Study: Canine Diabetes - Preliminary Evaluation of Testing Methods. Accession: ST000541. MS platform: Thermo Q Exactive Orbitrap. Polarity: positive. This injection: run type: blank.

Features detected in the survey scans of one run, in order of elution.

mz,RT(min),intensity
200.972,4.45,1.5e5
129.020,4.46,6.7e4
144.961,4.48,2.0e5
99.003,4.55,3.3e5
257.247,4.60,2.7e5
106.992,4.60,1.8e5
115.970,4.60,7.8e4
164.970,4.64,9.2e4
97.008,4.65,1.5e5
125.002,4.66,2.4e5
194.943,4.69,6.8e4
104.523,4.76,1.5e5
93.015,4.76,1.5e5
166.986,4.78,4.0e5
134.958,4.80,8.1e4
200.947,4.80,7.6e4
126.998,4.81,4.0e5
152.997,4.81,2.3e5
133.049,4.88,8.3e4
98.984,4.93,3.6e5
163.003,4.95,8.4e4
142.962,4.96,9.6e4
132.998,4.98,9.5e4
138.991,5.09,1.1e5
83.022,5.13,4.5e5
106.963,5.13,7.7e4
164.948,5.16,2.3e5
134.987,5.16,2.1e5
105.003,5.18,2.6e5
86.993,5.31,8.7e4
93.055,5.51,1.3e5
239.236,5.53,6.8e4
128.019,5.53,4.6e5
107.033,5.65,6.8e4
79.520,5.66,1.4e5
142.962,5.74,9.6e4
122.547,5.77,5.0e5
167.977,5.77,1.6e5
122.019,5.79,5.0e5
176.013,5.79,1.2e5
142.962,5.79,9.4e4
129.052,5.84,2.3e5
82.022,5.84,7.5e4
195.968,5.85,1.1e5
211.002,5.86,9.4e4
90.549,5.88,7.1e4
119.001,5.90,1.3e5
134.045,5.90,1.1e5
150.014,5.91,5.9e5
82.022,5.92,9.7e4
224.127,5.96,7.8e4
202.180,6.00,1.4e5
158.003,6.01,5.3e5
82.022,6.02,1.1e5
90.055,6.06,4.1e5
108.536,6.08,7.7e4
152.128,6.08,7.2e4
122.096,6.09,9.2e4
199.996,6.12,1.1e5
151.035,6.13,2.7e5
101.528,6.15,1.7e5
83.037,6.15,7.1e4
177.957,6.16,7.7e4
89.507,6.19,3.1e5
156.102,6.21,1.9e5
173.128,6.21,1.6e5
132.003,6.22,2.4e5
195.110,6.22,2.1e5
82.022,6.22,1.5e5
166.086,6.24,8.1e4
90.507,6.26,6.7e4
83.536,6.27,1.0e5
118.122,6.28,1.3e5
100.033,6.29,4.1e5
131.081,6.30,2.1e5
90.506,6.31,6.7e4
90.507,6.33,6.8e4
108.081,6.35,1.3e5
90.548,6.35,8.3e4
90.550,6.37,7.4e4
82.537,6.38,5.5e5
90.506,6.39,6.9e4
90.507,6.41,9.8e4
131.533,6.41,8.1e4
172.956,6.42,1.9e5
123.080,6.44,3.5e5
99.014,6.46,2.2e5
90.503,6.46,8.0e4
185.626,6.47,1.7e5
116.546,6.47,8.1e4
102.007,6.47,7.0e4
150.091,6.50,8.9e4
89.507,6.51,5.1e5
152.128,6.51,9.2e4
90.507,6.51,8.8e4
117.091,6.51,8.6e4
164.994,6.51,8.4e4
140.107,6.53,2.1e5
99.014,6.54,2.2e5
124.040,6.54,6.9e4
90.503,6.55,8.2e4
102.006,6.55,7.7e4
90.548,6.59,8.4e4
102.061,6.60,7.3e4
90.507,6.61,9.0e4
162.001,6.61,6.7e4
166.122,6.63,1.0e5
240.180,6.64,1.9e5
102.061,6.64,8.2e4
212.149,6.64,8.6e4
90.507,6.65,8.9e4
190.993,6.65,1.8e5
99.014,6.67,2.5e5
161.002,6.67,8.5e4
143.039,6.68,4.7e5
82.022,6.68,2.4e5
90.504,6.68,8.8e4
234.123,6.71,1.3e5
85.076,6.73,8.4e4
90.549,6.74,8.5e4
90.507,6.75,1.2e5
247.166,6.76,1.7e5
116.546,6.81,6.9e4
152.128,6.81,1.7e5
180.159,6.81,1.6e5
89.060,6.81,8.6e4
156.042,6.82,1.3e5
102.062,6.82,9.8e4
90.507,6.82,9.8e4
187.094,6.84,2.4e5
171.034,6.84,6.8e4
165.112,6.84,3.1e5
182.138,6.84,1.2e5
210.169,6.84,1.1e5
83.517,6.85,1.1e5
122.096,6.86,4.0e5
210.112,6.87,1.9e5
77.999,6.87,1.5e5
199.029,6.88,9.5e4
90.507,6.90,1.1e5
156.966,6.94,8.6e4
130.065,6.94,2.0e5
178.122,6.98,5.2e5
90.507,7.00,1.2e5
97.514,7.01,2.8e5
134.036,7.04,2.0e5
129.054,7.04,1.5e5
111.043,7.04,1.4e5
256.175,7.06,2.0e5
208.133,7.06,1.7e5
83.517,7.06,1.4e5
284.206,7.06,8.2e4
261.130,7.07,3.1e5
239.148,7.07,2.7e5
136.073,7.07,9.8e4
126.039,7.10,8.1e4
91.504,7.10,6.9e4
211.094,7.11,8.7e4
201.110,7.11,6.8e4
129.102,7.14,1.0e5
90.550,7.14,8.4e4
83.517,7.15,1.5e5
275.109,7.18,6.8e4
99.014,7.19,2.5e5
111.043,7.20,9.4e4
203.091,7.23,8.5e4
129.054,7.24,8.8e4
82.022,7.25,3.5e5
177.113,7.26,8.1e4
90.507,7.28,1.4e5
159.065,7.28,7.7e4
73.532,7.29,1.0e5
102.064,7.29,9.6e4
102.007,7.29,1.6e5
102.006,7.30,1.5e5
90.507,7.32,1.4e5
300.201,7.33,4.9e5
82.022,7.33,3.9e5
305.156,7.33,2.6e5
283.174,7.33,1.9e5
328.232,7.33,6.7e4
123.040,7.33,1.0e5
146.038,7.34,6.7e4
83.517,7.36,1.6e5
102.006,7.37,1.6e5
225.109,7.37,1.7e5
174.112,7.37,7.8e4
302.195,7.38,7.8e4
82.019,7.39,8.2e4
179.127,7.39,7.0e4
73.532,7.40,1.0e5
90.548,7.43,9.5e4
90.507,7.44,1.5e5
314.180,7.45,9.2e4
144.081,7.45,1.3e5
83.517,7.46,1.5e5
107.031,7.46,9.1e4
79.018,7.47,4.8e5
136.112,7.47,3.9e5
227.982,7.48,1.2e5
90.503,7.49,8.9e4
83.517,7.50,1.4e5
79.018,7.50,4.7e5
90.548,7.51,9.4e4
82.022,7.51,4.1e5
73.532,7.52,9.7e4
344.227,7.53,5.5e5
90.507,7.53,1.4e5
327.200,7.53,1.2e5
77.998,7.53,1.1e5
349.182,7.53,1.6e5
83.517,7.54,1.8e5
194.175,7.55,2.4e5
150.120,7.55,1.5e5
123.554,7.55,7.7e4
77.998,7.56,1.4e5
90.507,7.56,1.5e5
172.102,7.57,2.1e5
136.112,7.57,1.7e5
135.062,7.57,1.6e5
83.517,7.57,1.5e5
90.009,7.57,7.7e4
131.106,7.57,2.4e5
166.143,7.58,2.1e5
73.065,7.58,2.1e5
102.007,7.58,1.8e5
117.091,7.58,2.1e5
90.506,7.59,1.7e5
124.039,7.61,7.1e4
213.110,7.62,1.1e5
82.022,7.63,4.6e5
73.532,7.63,1.0e5
195.099,7.63,1.0e5
79.018,7.64,4.5e5
77.998,7.64,1.3e5
82.022,7.64,4.3e5
83.517,7.64,1.8e5
218.984,7.64,1.2e5
90.507,7.65,1.5e5
358.206,7.65,1.1e5
77.999,7.65,1.3e5
193.143,7.66,1.9e5
102.061,7.66,1.9e5
82.019,7.67,9.6e4
223.095,7.68,1.0e5
90.507,7.69,1.5e5
73.532,7.69,9.6e4
90.548,7.69,9.4e4
83.517,7.70,1.7e5
88.076,7.70,3.0e5
388.253,7.71,4.6e5
393.208,7.71,1.0e5
371.227,7.71,9.8e4
82.022,7.71,4.9e5
90.507,7.71,1.5e5
82.022,7.72,4.7e5
92.522,7.73,4.8e5
83.517,7.73,1.7e5
144.081,7.73,8.7e4
90.550,7.73,7.8e4
243.182,7.73,7.7e4
95.044,7.74,2.0e5
129.127,7.74,7.1e4
97.991,7.75,4.7e5
111.117,7.75,3.3e5
100.029,7.75,2.7e5
99.014,7.75,2.7e5
79.018,7.76,3.9e5
82.019,7.76,9.3e4
90.507,7.77,1.6e5
204.138,7.77,7.4e4
83.517,7.78,1.9e5
77.998,7.79,1.4e5
73.532,7.79,1.2e5
197.992,7.79,7.9e4
90.009,7.79,7.5e4
90.507,7.81,1.7e5
402.232,7.83,9.3e4
82.022,7.83,4.7e5
74.096,7.84,2.0e5
83.517,7.84,1.7e5
141.044,7.84,7.7e4
95.044,7.85,2.0e5
167.070,7.85,6.7e4
432.279,7.85,3.4e5
83.517,7.85,1.8e5
437.235,7.85,8.4e4
415.253,7.85,6.8e4
102.006,7.86,2.2e5
90.507,7.86,1.6e5
79.018,7.86,3.8e5
84.064,7.87,2.2e5
90.507,7.88,1.7e5
73.532,7.88,9.8e4
77.999,7.89,1.4e5
114.073,7.89,1.2e5
88.076,7.91,2.9e5
195.087,7.91,3.1e5
83.517,7.92,1.9e5
90.507,7.92,1.9e5
79.018,7.93,4.1e5
77.999,7.93,1.4e5
82.022,7.94,5.0e5
90.507,7.94,1.6e5
173.030,7.95,5.9e5
95.044,7.95,2.0e5
88.076,7.97,3.0e5
102.007,7.97,2.3e5
91.524,7.97,1.5e5
446.258,7.97,7.2e4
88.076,7.98,2.8e5
79.018,7.98,3.6e5
337.089,7.98,9.2e4
476.306,7.99,2.3e5
90.507,7.99,1.7e5
90.008,7.99,7.4e4
82.022,8.00,4.8e5
136.112,8.01,2.3e5
102.062,8.01,2.2e5
199.094,8.01,7.9e4
177.099,8.01,7.5e4
155.117,8.02,3.3e5
91.504,8.02,8.1e4
83.517,8.03,1.8e5
88.076,8.03,3.1e5
77.999,8.03,1.4e5
84.064,8.05,2.4e5
82.022,8.05,5.2e5
144.020,8.05,1.1e5
164.534,8.06,6.9e4
149.023,8.06,3.5e5
167.033,8.07,1.7e5
91.524,8.07,1.4e5
88.509,8.07,9.6e4
83.517,8.08,2.0e5
77.998,8.08,1.2e5
197.078,8.08,6.7e4
82.019,8.09,9.6e4
91.504,8.09,7.5e4
74.096,8.10,2.0e5
147.031,8.10,1.8e5
520.332,8.10,1.6e5
73.532,8.11,1.1e5
79.018,8.11,3.6e5
91.504,8.11,9.5e4
91.024,8.12,2.4e5
91.504,8.12,7.5e4
82.022,8.13,5.4e5
330.203,8.13,9.3e4
77.999,8.13,1.5e5
211.169,8.13,7.5e4
88.076,8.14,3.0e5
102.141,8.14,7.6e4
79.018,8.15,3.3e5
279.158,8.17,1.1e5
163.045,8.18,1.2e5
102.006,8.19,2.4e5
91.504,8.19,8.9e4
88.509,8.19,8.6e4
82.019,8.20,1.0e5
427.186,8.20,9.7e4
156.081,8.20,7.8e4
77.998,8.20,1.3e5
564.358,8.20,8.5e4
88.076,8.21,3.1e5
90.548,8.22,8.4e4
73.532,8.22,1.1e5
170.117,8.23,2.0e5
188.128,8.23,2.0e5
210.110,8.23,6.9e4
82.019,8.24,1.1e5
120.055,8.25,9.6e4
90.507,8.25,2.1e5
79.018,8.26,3.5e5
255.943,8.26,1.1e5
82.537,8.27,4.6e5
77.998,8.27,1.5e5
82.022,8.28,4.8e5
83.517,8.28,1.9e5
88.509,8.29,8.9e4
83.517,8.30,2.2e5
73.532,8.30,1.2e5
82.022,8.32,5.2e5
88.076,8.33,3.1e5
91.504,8.33,9.3e4
95.044,8.33,2.3e5
231.122,8.33,9.4e4
137.132,8.34,1.9e5
271.115,8.34,7.0e4
77.999,8.34,1.4e5
90.548,8.34,8.7e4
83.517,8.35,1.9e5
82.022,8.36,5.6e5
73.532,8.37,1.3e5
209.114,8.37,4.2e5
169.122,8.38,2.4e5
77.999,8.38,1.3e5
83.517,8.38,2.1e5
151.111,8.38,1.4e5
82.019,8.38,1.3e5
